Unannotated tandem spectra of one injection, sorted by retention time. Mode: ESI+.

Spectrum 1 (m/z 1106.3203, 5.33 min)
* mz[299.1380]=454
* mz[450.1140]=300
* mz[462.1599]=340
* mz[475.1715]=959
* mz[584.2631]=560
* mz[626.1431]=434
* mz[644.1592]=575
* mz[760.2911]=999
* mz[936.3275]=602
* mz[937.3248]=354

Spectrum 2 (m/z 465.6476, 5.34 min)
* mz[98.9856]=388
* mz[203.0699]=773
* mz[203.0994]=385
* mz[204.1068]=341
* mz[288.1569]=999
* mz[290.1783]=426
* mz[295.1281]=363
* mz[303.0871]=339
* mz[313.1391]=614
* mz[422.3026]=347

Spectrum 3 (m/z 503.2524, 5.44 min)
* mz[177.0509]=77
* mz[184.1096]=106
* mz[187.0945]=79
* mz[187.1372]=100
* mz[258.1459]=95
* mz[286.1346]=80
* mz[299.1330]=83
* mz[429.2159]=237
* mz[430.2207]=100
* mz[503.2532]=999

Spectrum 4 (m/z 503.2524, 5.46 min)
* mz[158.0975]=73
* mz[184.1119]=83
* mz[186.1293]=68
* mz[244.1288]=94
* mz[258.1410]=88
* mz[411.2119]=74
* mz[429.2169]=672
* mz[430.2213]=164
* mz[475.2165]=87
* mz[503.2525]=999

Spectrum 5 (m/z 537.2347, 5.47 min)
* mz[165.0706]=79
* mz[166.0777]=142
* mz[168.0741]=42
* mz[201.0456]=999
* mz[202.0496]=145
* mz[203.0416]=275

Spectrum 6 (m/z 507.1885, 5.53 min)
* mz[165.0688]=96
* mz[166.0773]=163
* mz[201.0464]=999
* mz[202.0494]=171
* mz[203.0436]=254

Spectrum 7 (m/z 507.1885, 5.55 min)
* mz[165.0698]=227
* mz[166.0778]=199
* mz[201.0462]=999
* mz[202.0485]=191
* mz[203.0432]=345
* mz[204.0500]=48
* mz[233.1681]=42

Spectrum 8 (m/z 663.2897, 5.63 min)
* mz[208.0714]=60
* mz[233.1387]=40
* mz[246.1482]=152
* mz[283.1492]=44
* mz[376.2127]=40
* mz[469.2468]=205
* mz[487.2582]=999
* mz[488.2609]=481
* mz[489.2637]=82
* mz[663.2905]=186

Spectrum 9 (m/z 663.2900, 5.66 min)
* mz[233.1385]=46
* mz[246.1499]=104
* mz[265.1357]=52
* mz[376.2155]=53
* mz[413.2222]=44
* mz[469.2492]=172
* mz[487.2575]=999
* mz[488.2621]=337
* mz[489.2681]=52
* mz[663.2897]=180

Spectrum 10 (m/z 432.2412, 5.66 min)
* mz[125.0967]=458
* mz[155.1067]=537
* mz[165.1279]=474
* mz[204.1069]=469
* mz[222.0954]=495
* mz[240.1054]=999
* mz[277.2127]=832
* mz[286.1137]=483
* mz[293.2099]=585
* mz[414.2300]=799

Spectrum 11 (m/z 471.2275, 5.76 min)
* mz[137.0581]=76
* mz[180.1018]=169
* mz[187.0988]=162
* mz[188.1447]=57
* mz[205.1100]=160
* mz[218.1175]=184
* mz[238.0861]=299
* mz[246.1436]=65
* mz[301.1516]=57
* mz[471.2275]=999

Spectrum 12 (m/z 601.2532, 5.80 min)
* mz[156.0756]=49
* mz[192.0764]=49
* mz[205.1102]=49
* mz[271.0632]=86
* mz[271.1138]=59
* mz[272.0607]=59
* mz[425.2201]=999
* mz[426.2259]=356
* mz[427.2291]=80
* mz[601.2520]=215

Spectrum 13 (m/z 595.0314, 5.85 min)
* mz[148.0596]=181
* mz[181.0471]=155
* mz[238.1220]=313
* mz[263.1459]=158
* mz[271.0627]=421
* mz[272.0609]=167
* mz[342.9850]=564
* mz[358.9914]=166
* mz[360.9995]=768
* mz[595.0270]=999

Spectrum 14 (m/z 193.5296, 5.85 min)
* mz[107.0503]=409
* mz[135.0440]=563
* mz[141.0730]=412
* mz[145.0265]=342
* mz[159.0193]=797
* mz[164.0119]=350
* mz[168.0546]=326
* mz[173.0177]=999
* mz[179.0493]=399
* mz[182.0223]=646

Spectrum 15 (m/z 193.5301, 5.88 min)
* mz[107.0463]=589
* mz[135.0435]=999
* mz[136.0137]=289
* mz[141.0120]=274
* mz[141.0698]=534
* mz[155.0131]=311
* mz[159.0178]=483
* mz[163.0350]=311
* mz[164.0102]=271
* mz[182.0209]=732

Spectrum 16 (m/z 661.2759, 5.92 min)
* mz[224.0702]=57
* mz[485.2432]=999
* mz[486.2466]=362
* mz[487.2513]=67
* mz[661.2755]=524

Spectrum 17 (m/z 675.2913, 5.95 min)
* mz[238.0857]=52
* mz[246.1473]=43
* mz[499.2582]=999
* mz[500.2612]=363
* mz[501.2625]=75
* mz[675.2906]=486

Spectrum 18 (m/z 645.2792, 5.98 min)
* mz[208.0765]=65
* mz[233.1394]=48
* mz[246.1489]=49
* mz[412.2839]=44
* mz[413.2849]=44
* mz[469.2477]=999
* mz[470.2488]=324
* mz[471.2540]=67
* mz[645.2793]=612

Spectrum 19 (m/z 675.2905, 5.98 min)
* mz[233.1445]=64
* mz[238.0869]=52
* mz[246.1472]=73
* mz[499.2583]=999
* mz[500.2608]=326
* mz[501.2616]=90
* mz[675.2893]=378

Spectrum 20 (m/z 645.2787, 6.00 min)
* mz[208.0757]=41
* mz[246.1471]=52
* mz[441.2097]=65
* mz[469.2463]=999
* mz[470.2496]=375
* mz[471.2531]=61
* mz[645.2789]=417

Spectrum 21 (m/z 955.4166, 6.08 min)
* mz[110.0716]=266
* mz[217.1172]=999
* mz[218.1215]=161
* mz[299.1369]=506
* mz[300.1438]=162
* mz[354.1765]=213
* mz[439.3585]=253
* mz[457.3607]=172
* mz[475.1677]=351
* mz[955.4194]=450

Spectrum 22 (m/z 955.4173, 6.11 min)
* mz[110.0703]=112
* mz[120.0792]=129
* mz[143.1172]=123
* mz[217.1177]=999
* mz[218.1198]=111
* mz[235.1200]=91
* mz[299.1378]=199
* mz[475.1677]=197
* mz[476.1748]=89
* mz[955.4179]=463

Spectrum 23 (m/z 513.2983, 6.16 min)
* mz[144.1001]=218
* mz[163.1430]=213
* mz[175.1137]=233
* mz[198.1462]=207
* mz[213.1607]=218
* mz[243.1444]=254
* mz[286.1238]=206
* mz[310.1810]=196
* mz[333.2054]=291
* mz[513.2969]=999

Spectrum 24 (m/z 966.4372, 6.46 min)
* mz[110.0710]=123
* mz[120.0807]=401
* mz[121.0842]=65
* mz[217.1182]=999
* mz[218.1217]=100
* mz[219.1502]=91
* mz[354.1770]=76
* mz[379.2979]=80
* mz[941.9348]=74
* mz[966.4320]=516

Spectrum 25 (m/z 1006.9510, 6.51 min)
* mz[120.0817]=242
* mz[217.1182]=999
* mz[299.1377]=163
* mz[379.2930]=176
* mz[966.6820]=155
* mz[992.9059]=139
* mz[997.6546]=159
* mz[997.9554]=139
* mz[1002.7112]=141
* mz[1006.9368]=350

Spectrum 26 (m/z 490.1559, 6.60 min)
* mz[165.0695]=90
* mz[166.0772]=125
* mz[201.0461]=999
* mz[202.0485]=157
* mz[203.0431]=285
* mz[299.1361]=56
* mz[359.1518]=284
* mz[360.1561]=100
* mz[361.1479]=129
* mz[490.1516]=52

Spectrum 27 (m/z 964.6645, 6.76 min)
* mz[110.0711]=174
* mz[120.0807]=999
* mz[121.0860]=139
* mz[169.0502]=247
* mz[196.0600]=170
* mz[217.1184]=537
* mz[354.1769]=130
* mz[414.3006]=131
* mz[440.3633]=137
* mz[448.3171]=146

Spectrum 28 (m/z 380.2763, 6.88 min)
* mz[111.0794]=116
* mz[135.0796]=188
* mz[147.0800]=173
* mz[163.0754]=165
* mz[247.2022]=162
* mz[275.1997]=188
* mz[346.2738]=395
* mz[347.2757]=120
* mz[363.2974]=352
* mz[380.2773]=999

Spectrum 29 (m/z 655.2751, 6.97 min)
* mz[159.1173]=69
* mz[165.0909]=143
* mz[169.0540]=61
* mz[188.0270]=67
* mz[204.0831]=126
* mz[269.0656]=84
* mz[335.0331]=61
* mz[357.1866]=61
* mz[504.3164]=56
* mz[655.2767]=999

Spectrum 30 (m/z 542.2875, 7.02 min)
* mz[159.1120]=42
* mz[162.1116]=999
* mz[163.1125]=125
* mz[187.1422]=40
* mz[239.1808]=41
* mz[381.1874]=61
* mz[429.2545]=68
* mz[464.2328]=42
* mz[483.2133]=104
* mz[485.2860]=77

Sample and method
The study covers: Homo sapiens, Rattus norvegicus
Acquired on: maXis
Preparation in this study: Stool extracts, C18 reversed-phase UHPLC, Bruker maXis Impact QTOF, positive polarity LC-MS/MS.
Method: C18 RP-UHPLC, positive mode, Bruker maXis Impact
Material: stool
Study: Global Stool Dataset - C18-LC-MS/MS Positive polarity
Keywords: Stool
